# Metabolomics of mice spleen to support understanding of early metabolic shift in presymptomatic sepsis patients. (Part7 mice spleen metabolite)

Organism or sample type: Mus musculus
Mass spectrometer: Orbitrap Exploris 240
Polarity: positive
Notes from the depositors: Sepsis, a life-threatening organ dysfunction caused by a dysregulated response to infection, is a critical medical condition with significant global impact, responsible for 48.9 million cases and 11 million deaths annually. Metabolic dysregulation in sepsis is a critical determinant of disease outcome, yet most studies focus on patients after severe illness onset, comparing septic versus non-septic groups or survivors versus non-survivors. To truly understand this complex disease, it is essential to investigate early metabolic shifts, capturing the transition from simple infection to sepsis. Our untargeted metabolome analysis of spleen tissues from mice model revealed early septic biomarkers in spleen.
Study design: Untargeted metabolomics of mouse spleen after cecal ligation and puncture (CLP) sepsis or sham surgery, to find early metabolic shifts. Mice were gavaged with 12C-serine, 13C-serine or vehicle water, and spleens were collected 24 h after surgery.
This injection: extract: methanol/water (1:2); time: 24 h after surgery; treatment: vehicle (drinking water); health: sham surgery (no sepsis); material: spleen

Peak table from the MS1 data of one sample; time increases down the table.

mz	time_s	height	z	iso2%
345.213	394	4.2e5	-	-
591.304	394	4.0e5	-	-
120.081	394	2.4e6	-	-
332.218	394	2.2e6	-	-
334.176	394	1.9e6	-	-
651.916	394	1.8e6	2	-
434.947	394	1.7e6	3	-
132.102	394	1.4e6	-	-
253.152	394	1.0e6	-	-
364.187	394	9.9e5	-	-
557.649	394	6.4e5	3	-
354.200	394	4.6e5	-	-
555.319	394	4.4e5	-	-
326.148	394	3.9e5	-	-
502.274	394	3.7e5	-	-
836.471	394	3.2e5	-	-
282.142	395	2.2e6	-	-
540.259	395	1.6e6	2	-
656.349	395	1.2e6	2	-
483.238	395	8.5e5	2	-
774.673	395	6.4e5	-	-
130.086	395	6.4e5	-	-
327.137	395	5.8e5	-	-
582.379	395	4.8e5	-	-
267.168	396	2.1e6	-	-
86.096	396	1.7e6	-	-
458.309	396	6.9e5	-	-
738.401	396	6.5e5	-	-
302.207	396	5.8e5	-	-
738.651	396	4.4e5	-	-
564.829	396	3.4e5	-	-
492.049	396	3.4e5	-	-
187.108	396	2.7e5	-	-
440.191	396	2.6e6	-	-
296.158	396	2.5e6	-	-
256.166	396	2.1e6	-	-
699.417	396	2.1e6	2	-
626.822	396	2.0e6	2	-
257.150	396	1.8e6	-	-
415.219	396	1.8e6	-	-
644.909	396	1.7e6	2	-
430.275	396	1.3e6	3	-
655.396	396	1.1e6	3	-
331.989	396	9.8e5	3	-
466.614	396	9.6e5	3	-
336.192	396	9.3e5	-	-
592.838	396	7.5e5	2	-
288.192	396	6.7e5	-	-
418.551	396	5.7e5	-	-
358.174	396	5.4e5	-	-
385.245	396	5.1e5	-	-
68.869	396	5.1e5	-	-
617.862	396	3.9e5	2	-
497.480	396	3.3e5	-	-
642.351	397	2.4e6	-	-
316.223	397	1.8e6	-	-
642.101	397	1.5e6	2	-
856.132	397	1.1e6	-	-
495.767	397	9.9e5	-	-
856.467	397	7.7e5	-	-
368.161	397	7.0e5	-	-
338.205	397	6.9e5	-	-
630.805	397	6.8e5	2	-
646.773	397	5.5e5	2	-
187.096	397	5.1e5	-	-
407.228	397	4.7e5	-	-
405.215	397	3.6e5	-	-
171.102	397	3.5e5	-	-
739.431	397	3.3e5	-	-
68.925	397	3.2e5	-	-
697.376	397	2.7e5	-	-
774.445	398	2.1e6	-	-
776.447	398	1.7e6	-	-
774.587	398	1.5e6	-	-
774.730	398	1.3e6	-	-
903.350	398	1.1e6	3	-
774.301	398	1.0e6	-	-
774.874	398	8.8e5	-	-
903.183	398	8.2e5	3	-
679.517	398	7.7e5	-	-
557.329	398	5.7e5	-	-
677.889	398	5.3e5	-	-
912.015	398	5.3e5	-	-
774.158	398	4.9e5	1	108
201.123	398	4.7e5	-	-
791.596	398	4.7e5	-	-
777.019	398	4.6e5	-	-
781.445	398	4.5e5	-	-
678.141	398	4.3e5	-	-
173.128	398	4.1e5	-	-
678.015	398	3.7e5	-	-
911.517	398	3.6e5	3	-
903.015	398	3.2e5	-	-
429.211	398	2.9e5	-	-
776.589	398	1.8e6	-	-
776.733	398	1.8e6	-	-
793.884	398	1.4e6	-	-
793.742	398	1.1e6	-	-
905.519	398	1.1e6	3	-
687.885	398	1.1e6	2	-
